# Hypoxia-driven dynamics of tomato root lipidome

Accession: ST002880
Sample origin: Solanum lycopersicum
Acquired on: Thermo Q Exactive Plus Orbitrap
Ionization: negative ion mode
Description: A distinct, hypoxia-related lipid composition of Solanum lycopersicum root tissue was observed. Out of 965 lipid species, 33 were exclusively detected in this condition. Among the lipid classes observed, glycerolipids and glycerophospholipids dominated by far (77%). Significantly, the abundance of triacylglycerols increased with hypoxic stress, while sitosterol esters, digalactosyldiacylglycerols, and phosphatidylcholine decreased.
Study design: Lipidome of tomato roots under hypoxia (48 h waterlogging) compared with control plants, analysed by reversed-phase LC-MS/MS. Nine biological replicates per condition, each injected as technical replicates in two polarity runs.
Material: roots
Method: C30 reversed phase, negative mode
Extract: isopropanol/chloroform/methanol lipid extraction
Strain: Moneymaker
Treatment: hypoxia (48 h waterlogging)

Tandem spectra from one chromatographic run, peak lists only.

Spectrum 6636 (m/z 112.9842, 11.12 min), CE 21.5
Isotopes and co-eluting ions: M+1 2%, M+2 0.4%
[68.9943,999; 112.9842,99]

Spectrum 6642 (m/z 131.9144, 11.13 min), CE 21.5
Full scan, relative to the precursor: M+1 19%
[97.2651,20; 99.9243,69; 100.9322,50; 115.9194,999]

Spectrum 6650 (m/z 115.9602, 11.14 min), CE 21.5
[99.9244,999]

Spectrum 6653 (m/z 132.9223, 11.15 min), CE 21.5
[100.9323,85; 115.9194,999; 116.9197,45; 132.9222,190]

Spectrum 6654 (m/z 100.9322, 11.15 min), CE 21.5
[99.9244,262; 100.8975,6; 100.9247,238; 100.9322,999]

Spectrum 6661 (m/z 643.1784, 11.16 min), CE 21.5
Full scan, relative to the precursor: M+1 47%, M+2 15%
[69.9967,34; 80.0622,30; 100.9323,162; 115.9194,475; 158.9746,999; 338.4192,38; 533.0821,45]

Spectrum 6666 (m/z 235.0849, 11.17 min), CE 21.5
[50.0509,160; 75.9140,174; 89.9243,187; 90.9321,599; 102.9321,218; 106.9271,268; 145.0158,999; 146.9586,496; 173.0107,196]

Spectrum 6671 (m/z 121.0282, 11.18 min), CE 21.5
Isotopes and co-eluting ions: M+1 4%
[94.0285,38; 111.9332,20; 121.0282,999]

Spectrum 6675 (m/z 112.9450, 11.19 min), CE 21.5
[68.9942,999]

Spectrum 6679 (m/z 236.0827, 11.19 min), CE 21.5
[91.9299,118; 103.9188,217; 145.9299,78; 146.9588,77; 174.0083,141; 176.0243,599; 178.0402,999; 194.0346,96; 236.0833,278]

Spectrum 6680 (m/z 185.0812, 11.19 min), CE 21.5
[88.0451,77; 123.0807,102; 125.0959,184; 140.8988,696; 141.0911,897; 156.8936,999; 185.0814,549]

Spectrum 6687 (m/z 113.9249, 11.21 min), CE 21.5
[68.9943,567; 69.9976,486; 97.9298,98; 113.9249,999]

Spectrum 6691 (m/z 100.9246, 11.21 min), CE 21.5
[62.0105,23; 100.9247,999]

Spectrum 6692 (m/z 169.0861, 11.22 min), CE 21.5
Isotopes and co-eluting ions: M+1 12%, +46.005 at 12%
[71.0487,84; 125.0595,119; 125.0959,999; 128.8359,49; 169.0863,418]

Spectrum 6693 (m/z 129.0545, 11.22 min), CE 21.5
[77.9890,415; 84.9836,474; 85.0282,865; 99.9160,377; 99.9243,887; 101.0229,481; 129.0546,999]

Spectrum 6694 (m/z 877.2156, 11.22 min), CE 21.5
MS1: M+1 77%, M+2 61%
[91.0206,999; 96.9586,219; 165.0399,960; 179.0559,93; 223.0283,963; 223.0487,124; 239.0595,855; 297.0479,131; 316.0001,65; 391.3095,76]

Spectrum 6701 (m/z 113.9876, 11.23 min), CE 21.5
[68.9943,999; 69.9976,869; 97.9298,248; 102.9868,36; 113.9876,187]

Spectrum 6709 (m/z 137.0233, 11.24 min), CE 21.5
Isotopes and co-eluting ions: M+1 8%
[93.0331,952; 108.0206,277; 137.0233,999]

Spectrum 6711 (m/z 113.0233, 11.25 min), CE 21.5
[68.9943,999]

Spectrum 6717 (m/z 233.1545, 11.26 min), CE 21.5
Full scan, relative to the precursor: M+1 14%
[83.0486,15; 159.0651,15; 233.1541,999]

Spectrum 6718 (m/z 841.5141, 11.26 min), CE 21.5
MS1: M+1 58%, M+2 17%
[61.9868,14; 275.9982,6; 279.2331,9; 395.6676,6; 646.8781,6; 781.5239,11; 841.5146,999]

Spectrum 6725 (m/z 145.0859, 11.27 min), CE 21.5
[83.0488,55; 99.0799,26; 99.9243,30; 100.9322,354; 101.0593,69; 101.9326,55; 115.9194,999; 116.9194,129; 116.9273,44; 145.0858,33]

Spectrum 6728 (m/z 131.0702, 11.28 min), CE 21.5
[51.0157,74; 77.9437,86; 85.0645,259; 87.0436,539; 99.9243,323; 113.9249,999; 131.0701,414]

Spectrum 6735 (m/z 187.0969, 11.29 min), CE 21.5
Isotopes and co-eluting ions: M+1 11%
[125.0959,464; 126.0995,31; 142.8971,106; 143.8980,112; 158.8920,152; 159.8927,162; 187.0970,999]

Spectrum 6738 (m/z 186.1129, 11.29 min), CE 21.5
[102.0666,36; 102.9144,39; 125.0960,848; 135.0956,37; 142.8973,134; 158.8923,190; 186.1128,999]

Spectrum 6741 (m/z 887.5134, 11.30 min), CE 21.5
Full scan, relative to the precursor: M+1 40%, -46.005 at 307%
[68.9943,153; 112.9843,999]

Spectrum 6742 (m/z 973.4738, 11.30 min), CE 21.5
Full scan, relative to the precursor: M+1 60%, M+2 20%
[90.9321,95; 91.9299,107; 103.9298,34; 146.9223,323; 147.9200,180; 148.9377,57; 149.9358,999; 192.9280,246; 193.9260,697; 727.1928,38]

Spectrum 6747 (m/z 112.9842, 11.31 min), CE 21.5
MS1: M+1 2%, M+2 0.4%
[68.9943,999; 112.9843,102]

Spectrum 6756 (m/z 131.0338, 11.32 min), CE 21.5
[85.0643,259; 85.1012,77; 87.0437,465; 87.0483,78; 98.8981,78; 98.9380,106; 99.9243,230; 109.9618,92; 113.9247,999; 131.0340,324]

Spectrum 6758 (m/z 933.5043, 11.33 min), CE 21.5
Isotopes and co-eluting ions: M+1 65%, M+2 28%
[100.9323,229; 115.9194,640; 148.0102,29; 158.9095,25; 158.9745,999; 236.0515,29; 271.0308,27; 466.4579,31; 786.8076,30]

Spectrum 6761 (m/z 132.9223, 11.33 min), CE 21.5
[100.9322,50; 115.9194,999; 116.9196,45; 132.9222,183]

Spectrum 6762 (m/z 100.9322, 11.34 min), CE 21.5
[99.9244,320; 100.9025,8; 100.9247,246; 100.9322,999; 100.9662,7; 101.0229,10]

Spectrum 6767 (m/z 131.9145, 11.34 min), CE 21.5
[99.9244,40; 100.9322,62; 115.9194,999]

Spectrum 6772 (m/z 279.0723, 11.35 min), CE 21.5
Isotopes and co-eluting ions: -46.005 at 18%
[71.1707,999; 71.1746,536; 71.1778,283; 71.6992,247; 75.5988,273; 85.7404,267; 86.6345,221; 97.2652,239; 99.0074,411; 129.0178,918]

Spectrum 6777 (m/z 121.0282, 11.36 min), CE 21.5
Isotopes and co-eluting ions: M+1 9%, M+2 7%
[54.0178,23; 83.9006,21; 94.0283,42; 121.0282,999]

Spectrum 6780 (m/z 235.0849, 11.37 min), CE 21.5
[90.9321,672; 91.8705,255; 102.9316,235; 106.0064,245; 106.9274,277; 145.0157,999; 146.9584,618; 178.0394,307]

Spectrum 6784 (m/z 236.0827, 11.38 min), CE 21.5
[62.9571,112; 81.9202,133; 91.9300,301; 103.9191,294; 107.9249,143; 135.9939,114; 174.0089,204; 176.0246,843; 178.0405,999; 236.0834,304]

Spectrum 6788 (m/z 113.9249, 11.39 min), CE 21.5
[68.9943,428; 69.9976,450; 97.9299,139; 113.9249,999]

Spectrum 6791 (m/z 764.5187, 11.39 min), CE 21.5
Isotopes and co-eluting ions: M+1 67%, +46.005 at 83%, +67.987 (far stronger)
[84.9496,22; 168.0422,26; 277.2174,999; 279.2330,768; 502.2933,38; 504.3103,63; 764.5239,404]

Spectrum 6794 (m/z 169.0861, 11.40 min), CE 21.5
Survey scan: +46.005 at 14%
[71.0486,62; 97.0641,77; 125.0959,999; 169.0861,373]

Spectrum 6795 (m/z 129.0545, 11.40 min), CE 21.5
[81.0502,320; 85.0281,999; 99.9243,494; 119.0125,369; 129.0545,428]

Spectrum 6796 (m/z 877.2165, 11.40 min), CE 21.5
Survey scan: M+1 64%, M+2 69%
[91.0206,970; 96.9585,240; 165.0399,945; 223.0282,999; 239.0592,728; 297.0476,126; 395.9532,64; 578.5278,57; 592.9686,62; 739.3275,71]

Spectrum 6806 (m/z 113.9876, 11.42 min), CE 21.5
[68.9943,999; 69.9976,819; 97.9299,257; 113.9878,121]

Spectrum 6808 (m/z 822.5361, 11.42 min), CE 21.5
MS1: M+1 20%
[253.0932,71; 277.2173,984; 278.2207,999; 279.2244,550; 280.2262,168; 348.1002,54; 550.6945,74; 737.6484,70]

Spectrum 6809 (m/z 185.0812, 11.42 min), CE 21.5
[108.8448,64; 115.8623,63; 125.0956,198; 140.8988,624; 141.0910,652; 156.8938,999; 185.0812,599]

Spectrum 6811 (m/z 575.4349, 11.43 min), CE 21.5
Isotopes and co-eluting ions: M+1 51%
[63.9385,71; 159.1833,38; 229.2832,36; 241.2164,118; 243.7866,37; 321.1727,59; 333.2112,333; 376.8069,48; 468.2669,39; 575.4345,999]

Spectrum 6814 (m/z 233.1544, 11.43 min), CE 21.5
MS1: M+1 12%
[83.0486,21; 141.8562,9; 159.0648,13; 188.9403,18; 233.1542,999]

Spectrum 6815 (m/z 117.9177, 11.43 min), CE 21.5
[99.9243,999; 100.9244,182; 101.9227,46; 117.9177,426]

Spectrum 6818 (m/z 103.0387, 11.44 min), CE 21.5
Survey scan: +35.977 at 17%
[57.0331,999; 59.0487,202; 75.0381,92; 100.9245,154; 103.0387,286]

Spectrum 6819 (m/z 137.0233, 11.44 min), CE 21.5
[83.9454,141; 93.0331,882; 112.1178,135; 137.0236,999]

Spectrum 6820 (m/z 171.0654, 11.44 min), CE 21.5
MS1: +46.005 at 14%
[56.0340,29; 68.9360,999; 84.0932,30; 127.0752,365; 171.0652,119]

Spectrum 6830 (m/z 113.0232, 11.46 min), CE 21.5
[68.9943,999]

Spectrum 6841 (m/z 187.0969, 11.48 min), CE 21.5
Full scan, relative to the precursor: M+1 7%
[59.0121,18; 99.9245,19; 125.0599,20; 125.0959,428; 126.0993,26; 142.8974,68; 143.8979,93; 158.8917,116; 159.8929,152; 187.0969,999]

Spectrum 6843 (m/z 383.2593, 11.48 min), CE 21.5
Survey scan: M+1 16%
[163.1125,18; 383.2595,999]

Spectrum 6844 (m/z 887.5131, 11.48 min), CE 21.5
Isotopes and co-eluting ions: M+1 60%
[68.9943,170; 112.9843,999]

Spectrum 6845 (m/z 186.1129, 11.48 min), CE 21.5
[69.9797,155; 69.9840,175; 125.0959,569; 132.0158,35; 142.8967,110; 145.0497,33; 158.8920,139; 186.1127,999]

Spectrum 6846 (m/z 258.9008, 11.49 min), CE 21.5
[71.0214,62; 71.0256,43; 99.9246,54; 200.8582,999; 254.9201,20]

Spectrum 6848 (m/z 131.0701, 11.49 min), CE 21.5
[85.0646,143; 87.0437,416; 99.9243,296; 113.9248,999; 131.0702,311]

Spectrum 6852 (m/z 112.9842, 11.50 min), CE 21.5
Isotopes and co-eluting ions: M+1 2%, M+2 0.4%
[68.9943,999; 112.9842,98]

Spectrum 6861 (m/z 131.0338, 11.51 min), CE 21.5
[50.9532,53; 55.9277,57; 85.0644,175; 87.0437,419; 99.9244,316; 113.9249,999; 131.0337,230]

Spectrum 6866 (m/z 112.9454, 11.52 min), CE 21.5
[68.9943,999]

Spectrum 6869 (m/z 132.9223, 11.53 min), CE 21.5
[100.9322,89; 115.9194,999; 116.9196,47; 132.9222,204]

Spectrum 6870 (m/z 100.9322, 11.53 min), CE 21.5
[69.0098,94; 100.9322,999]

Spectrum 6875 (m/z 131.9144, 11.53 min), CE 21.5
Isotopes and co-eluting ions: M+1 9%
[99.9244,54; 100.9321,59; 115.9194,999]

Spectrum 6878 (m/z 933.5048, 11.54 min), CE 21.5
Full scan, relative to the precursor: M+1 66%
[65.8921,47; 79.0196,51; 100.9321,199; 115.9194,602; 158.9744,999; 183.1466,49; 219.1232,70; 377.4116,50; 434.9636,48; 729.7435,59]

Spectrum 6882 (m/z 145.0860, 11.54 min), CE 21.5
[83.0488,35; 99.9244,60; 100.9322,609; 101.0592,45; 101.9326,56; 115.9194,999; 116.9195,95; 116.9274,39; 145.0856,23]

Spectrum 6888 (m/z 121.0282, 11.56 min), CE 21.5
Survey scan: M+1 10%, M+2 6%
[59.0592,15; 94.0285,25; 121.0282,999]

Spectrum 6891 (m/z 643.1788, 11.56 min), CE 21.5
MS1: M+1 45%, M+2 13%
[100.9323,204; 103.9953,38; 115.9194,497; 158.9744,999; 312.2784,39; 345.8784,40; 459.9220,46; 536.4456,40; 569.8323,48; 629.2629,43]

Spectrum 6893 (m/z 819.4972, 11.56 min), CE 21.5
[91.0587,56; 235.0820,17; 241.0116,42; 253.0923,42; 277.2173,687; 279.2324,24; 377.2088,46; 513.3052,19; 539.2614,41; 819.5030,999]

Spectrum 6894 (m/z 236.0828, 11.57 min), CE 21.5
[87.9237,74; 91.9300,166; 103.9187,259; 107.9253,120; 117.9817,84; 174.0088,291; 176.0242,686; 178.0401,999; 190.9279,98; 236.0845,140]

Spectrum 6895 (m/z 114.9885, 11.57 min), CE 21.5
[68.9943,138; 97.9300,130; 99.9244,999]

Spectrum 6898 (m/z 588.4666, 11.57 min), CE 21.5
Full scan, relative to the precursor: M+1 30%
[225.9547,19; 241.0955,29; 323.2128,24; 351.8139,21; 386.4222,22; 588.4667,999]

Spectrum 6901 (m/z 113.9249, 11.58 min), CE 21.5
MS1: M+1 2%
[57.0331,11; 59.0487,11; 68.0126,11; 68.9942,426; 69.9976,364; 89.9133,10; 97.9300,111; 113.9249,999]

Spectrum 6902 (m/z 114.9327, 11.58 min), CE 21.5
[68.9942,130; 97.9298,98; 99.9244,684; 114.9327,999]

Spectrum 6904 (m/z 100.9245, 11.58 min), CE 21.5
[99.9243,354; 100.9246,290; 100.9322,999; 100.9653,6]

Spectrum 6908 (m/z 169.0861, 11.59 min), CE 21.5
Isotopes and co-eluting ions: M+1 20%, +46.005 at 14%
[61.9626,45; 71.0486,101; 83.0488,66; 97.0643,49; 120.1334,49; 125.0595,149; 125.0959,999; 163.0529,47; 169.0864,488]

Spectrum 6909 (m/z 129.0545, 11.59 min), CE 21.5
[64.9334,261; 85.0281,737; 88.9593,232; 99.9245,999; 101.0232,269; 129.0547,374]

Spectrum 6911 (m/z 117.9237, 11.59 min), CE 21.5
[99.9244,599; 100.9245,91; 101.9231,27; 117.9273,999]

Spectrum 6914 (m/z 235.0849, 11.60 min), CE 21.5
[90.9321,461; 102.9327,260; 103.9187,281; 106.9275,306; 128.9846,213; 145.0156,999; 146.9588,267; 173.0103,220; 178.0405,163]

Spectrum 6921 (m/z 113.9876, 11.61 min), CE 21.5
[57.0332,24; 59.0488,34; 68.9943,999; 69.9976,773; 97.9299,271; 113.9876,182]

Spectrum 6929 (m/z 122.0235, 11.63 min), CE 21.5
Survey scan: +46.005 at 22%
[52.0290,59; 69.9082,74; 94.0285,365; 122.0237,999]

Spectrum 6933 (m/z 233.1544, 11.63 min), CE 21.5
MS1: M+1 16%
[76.1110,9; 83.0486,25; 174.8094,9; 188.9411,16; 219.1429,12; 219.1618,15; 233.1542,999]

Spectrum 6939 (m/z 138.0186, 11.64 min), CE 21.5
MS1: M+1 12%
[65.9724,28; 108.0203,94; 126.9165,27; 138.0184,999]

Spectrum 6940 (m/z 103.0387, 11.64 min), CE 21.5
[57.0331,999; 59.0486,204; 99.9243,99; 100.9247,429; 103.0385,239]

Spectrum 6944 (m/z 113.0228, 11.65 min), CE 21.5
[68.9672,53; 68.9943,999]

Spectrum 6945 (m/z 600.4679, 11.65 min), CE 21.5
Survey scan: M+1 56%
[60.0280,28; 73.9152,23; 95.9198,22; 124.0514,30; 136.0566,25; 309.3712,25; 480.3937,28; 600.4662,999]

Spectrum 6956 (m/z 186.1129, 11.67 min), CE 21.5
[54.0655,25; 83.8674,29; 125.0959,566; 142.0946,42; 142.8974,88; 158.8918,203; 186.1126,999]

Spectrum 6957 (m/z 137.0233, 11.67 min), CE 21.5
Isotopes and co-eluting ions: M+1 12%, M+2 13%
[70.9569,506; 73.0047,122; 75.9124,136; 93.0332,929; 137.0233,999]

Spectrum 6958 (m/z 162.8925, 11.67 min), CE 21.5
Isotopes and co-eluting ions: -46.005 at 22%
[53.0104,25; 118.9233,62; 118.9917,150; 119.0492,93; 146.8796,32; 162.8926,999]

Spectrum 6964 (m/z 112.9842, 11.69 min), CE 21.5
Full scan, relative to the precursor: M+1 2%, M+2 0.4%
[68.9943,999; 70.4089,22; 112.9842,93]

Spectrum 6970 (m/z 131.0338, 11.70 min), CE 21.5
[82.8763,72; 85.0645,176; 87.0437,456; 99.9241,374; 113.9249,999; 131.0340,205]

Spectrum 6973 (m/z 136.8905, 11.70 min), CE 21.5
[79.0755,36; 93.0330,198; 136.8906,999]

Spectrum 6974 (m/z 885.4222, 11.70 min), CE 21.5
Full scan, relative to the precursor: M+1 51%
[196.0374,318; 214.0485,175; 270.9661,295; 531.1770,121; 533.1987,360; 535.2131,341; 551.2037,139; 577.1866,999; 579.2022,883; 793.4116,893]

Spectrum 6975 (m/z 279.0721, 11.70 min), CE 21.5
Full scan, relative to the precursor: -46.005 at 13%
[85.0749,379; 129.0181,999; 174.1180,393; 204.9384,391; 205.1946,397; 219.0307,732]

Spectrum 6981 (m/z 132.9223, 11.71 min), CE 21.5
[100.9323,70; 115.9194,999; 116.9195,36; 132.9222,196]

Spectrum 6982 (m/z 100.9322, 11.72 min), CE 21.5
[57.0332,5; 100.9322,999]

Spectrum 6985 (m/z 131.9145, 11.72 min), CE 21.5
[99.9244,56; 100.9320,58; 115.9194,999]

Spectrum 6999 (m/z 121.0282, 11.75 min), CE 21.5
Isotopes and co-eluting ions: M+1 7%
[54.0648,18; 65.9878,17; 94.0281,35; 121.0282,999]

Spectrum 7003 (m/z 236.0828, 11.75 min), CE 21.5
[50.9698,79; 91.9300,210; 103.9189,255; 107.9250,95; 145.9302,91; 174.0094,196; 176.0243,885; 178.0401,999; 236.0833,203]

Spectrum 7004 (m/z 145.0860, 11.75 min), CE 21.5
[83.0488,48; 99.9245,41; 100.9322,460; 101.0594,48; 101.9326,45; 115.9194,999; 116.9196,115; 116.9274,45; 145.0859,28]
